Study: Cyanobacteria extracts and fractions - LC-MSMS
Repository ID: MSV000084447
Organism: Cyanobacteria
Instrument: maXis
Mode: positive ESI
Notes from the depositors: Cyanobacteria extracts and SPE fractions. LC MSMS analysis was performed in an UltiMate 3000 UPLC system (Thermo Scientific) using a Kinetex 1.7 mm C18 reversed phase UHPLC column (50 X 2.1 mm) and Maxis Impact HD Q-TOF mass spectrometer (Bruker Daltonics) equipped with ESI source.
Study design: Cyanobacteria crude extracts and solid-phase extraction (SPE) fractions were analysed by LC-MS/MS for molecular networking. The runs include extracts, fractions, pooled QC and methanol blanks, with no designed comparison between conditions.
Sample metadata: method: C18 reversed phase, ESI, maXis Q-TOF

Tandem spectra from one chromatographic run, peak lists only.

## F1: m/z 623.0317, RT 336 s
strong (>30%): 623.032 540.004 477.986
medium (5-30%): 558.016 393.963 475.989 455.982 413.971 541.006 415.964 351.950 331.944
weak (<5%): 289.930 457.980 353.947

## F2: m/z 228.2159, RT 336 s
strong (>30%): 228.216
medium (5-30%): 102.063 88.046 74.030
weak (<5%): 144.115 116.080 95.058 83.056 130.097 172.149 81.038 85.036 97.072 200.183 86.030 157.078 91.025 143.063

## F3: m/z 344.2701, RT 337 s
strong (>30%): 342.259 121.076 97.073
medium (5-30%): 135.092 95.056 76.009 341.257 83.055 149.111 93.040 107.060 185.115 111.091 123.093 69.038 269.117 233.209 326.256

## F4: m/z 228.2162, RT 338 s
strong (>30%): 228.216
medium (5-30%): 102.063 84.931 124.063 105.044 108.062 83.019 135.045 115.975 140.123
weak (<5%): 119.060 100.051 158.133 141.048

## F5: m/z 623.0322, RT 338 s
strong (>30%): 623.032 540.004
medium (5-30%): 477.986 558.015 393.964 475.989 455.982 413.970 331.944 415.967 541.007 351.951 457.979
weak (<5%): 289.931

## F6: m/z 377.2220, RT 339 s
strong (>30%): 375.243 307.148 294.150 289.136 296.147
medium (5-30%): 295.152 308.150 258.170 202.103 335.210 259.175 145.080 224.066 375.111 105.043 110.033 117.044 137.025

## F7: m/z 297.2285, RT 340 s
strong (>30%): 161.075 183.118 297.228
medium (5-30%): 109.075 95.057 135.019 146.048 162.078 169.137 121.077 119.062 105.039 131.060 107.058 145.080 81.039 117.044
weak (<5%): 79.024

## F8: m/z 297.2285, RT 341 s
strong (>30%): 161.074 297.227
medium (5-30%): 153.106 183.119 162.079 109.074 135.092 146.049 91.025 107.057 135.023 95.057 97.035 93.041 157.081 105.045 133.078 131.061

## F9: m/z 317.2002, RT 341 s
strong (>30%): 168.057 153.032 167.049 125.034 317.200 182.074 107.059 93.041 95.057 154.040 181.066 81.039 121.075
medium (5-30%): 105.042 79.024 119.059 159.095 139.052

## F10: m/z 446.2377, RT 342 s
strong (>30%): 446.238
weak (<5%): 443.329

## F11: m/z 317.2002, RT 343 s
strong (>30%): 168.057 167.049 153.032 182.074 125.034 317.200 93.041 145.078 107.058 109.074 95.057 105.042 97.036 131.061 81.039 133.077 91.025 119.060

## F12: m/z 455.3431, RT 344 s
strong (>30%): 130.025
medium (5-30%): 147.053 84.014 129.041 131.029 291.256
weak (<5%): 101.043

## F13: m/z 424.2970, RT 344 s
strong (>30%): 169.021 168.036 424.297
medium (5-30%): 171.018 324.316 186.049 170.029 367.217 364.273 392.226 188.046
weak (<5%): 105.043 133.040

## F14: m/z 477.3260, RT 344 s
strong (>30%): 477.325 474.344
medium (5-30%): 475.343 169.037 151.027 152.009 460.298 432.303 123.028
weak (<5%): 147.093 433.311

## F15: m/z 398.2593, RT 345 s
strong (>30%): 285.170 398.259
medium (5-30%): 286.173

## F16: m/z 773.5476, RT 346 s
strong (>30%): 398.260 399.258
medium (5-30%): 285.170 400.257

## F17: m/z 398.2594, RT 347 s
strong (>30%): 285.170 398.260
medium (5-30%): 282.266 264.255 286.173
weak (<5%): 357.194

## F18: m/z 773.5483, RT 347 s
strong (>30%): 399.245 398.260
medium (5-30%): 375.242 400.248 401.258 424.298 285.170
weak (<5%): 376.273 376.247 411.245

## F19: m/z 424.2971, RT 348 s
strong (>30%): 424.297
medium (5-30%): 364.273 169.020 152.085 186.049 168.037
weak (<5%): 365.277 171.018 264.254 282.267 265.240 135.057 368.239 170.031 392.228 188.047 167.041 350.226

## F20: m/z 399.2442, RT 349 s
strong (>30%): 264.255 282.266 265.239 399.243
medium (5-30%): 342.291 324.280 252.255 285.171 300.278 254.271 357.194
weak (<5%): 306.268 270.267 384.304 283.269 121.075

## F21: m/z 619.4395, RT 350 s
strong (>30%): 619.440
medium (5-30%): 540.004
weak (<5%): 477.985 558.016 475.991 393.965 455.982 415.966 413.971 331.945 617.421

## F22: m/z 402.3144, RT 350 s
strong (>30%): 264.254 282.267 265.241
medium (5-30%): 400.305 400.247 399.302 399.241 324.280 283.269 399.744 342.292 300.277 252.255 270.265 254.269 361.189 89.030 306.269

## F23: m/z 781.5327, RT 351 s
strong (>30%): 781.533

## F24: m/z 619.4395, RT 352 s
strong (>30%): 619.440
weak (<5%): 540.004 477.985 558.016 393.965 475.990 455.984 413.971 415.965

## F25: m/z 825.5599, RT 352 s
strong (>30%): 825.560
weak (<5%): 693.478

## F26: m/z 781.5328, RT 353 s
strong (>30%): 781.533

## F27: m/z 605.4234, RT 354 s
strong (>30%): 605.425
weak (<5%): 605.751 605.840

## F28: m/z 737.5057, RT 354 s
strong (>30%): 737.506
weak (<5%): 621.390

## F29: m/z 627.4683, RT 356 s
strong (>30%): 133.062 89.031 177.092
medium (5-30%): 333.202 624.502 85.072 561.395 311.187 169.174 371.247 624.034 117.065 624.256 445.361 257.234 134.065 427.350 71.053

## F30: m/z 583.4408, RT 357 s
strong (>30%): 89.030 133.062 177.091
medium (5-30%): 85.072 169.174 117.066 71.053 90.034 87.015 213.203 311.191
weak (<5%): 127.124 99.089 221.122 134.067
